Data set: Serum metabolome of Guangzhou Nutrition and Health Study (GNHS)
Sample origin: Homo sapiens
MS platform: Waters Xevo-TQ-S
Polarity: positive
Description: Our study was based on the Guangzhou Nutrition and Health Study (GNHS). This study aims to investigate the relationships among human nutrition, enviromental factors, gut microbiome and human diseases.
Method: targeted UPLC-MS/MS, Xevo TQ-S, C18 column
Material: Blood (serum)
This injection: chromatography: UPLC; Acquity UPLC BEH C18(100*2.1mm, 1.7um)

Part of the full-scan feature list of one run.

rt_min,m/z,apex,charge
9.05,451.300,9.1e4,-
9.05,387.100,6.1e4,-
9.11,401.100,3.5e4,-
9.15,538.080,5.3e4,-
9.17,538.200,8.9e3,-
9.19,451.300,1.8e4,-
9.23,583.200,5.2e3,-
9.31,538.080,6.0e3,-
9.32,451.300,9.2e6,-
9.34,401.100,2.8e5,-
9.37,583.200,4.6e3,-
9.37,387.100,1.6e5,-
9.48,435.100,8.0e3,-
9.50,387.100,2.4e4,-
9.54,535.200,4.5e3,-
9.57,451.300,2.6e4,-
9.66,538.080,7.2e3,-
9.67,447.100,2.0e3,-
9.67,451.300,9.0e3,-
9.68,387.100,2.7e4,-
9.77,435.100,2.3e3,-
9.80,538.080,1.8e3,-
9.85,507.200,4.5e3,-
9.90,538.080,1.8e4,-
9.92,401.100,2.8e6,-
9.93,257.100,7.6e3,-
9.95,479.300,5.1e4,-
9.96,451.300,1.6e3,-
10.01,538.080,3.3e3,-
10.01,387.100,3.4e4,-
10.02,401.100,3.2e7,-
10.03,435.100,2.5e5,-
10.07,507.200,5.6e3,-
10.08,479.300,3.4e4,-
10.09,451.300,6.0e3,-
10.16,507.200,3.6e3,-
10.17,451.300,6.7e3,-
10.22,479.300,9.5e4,-
10.23,387.100,1.4e4,-
10.25,257.100,4.6e3,-
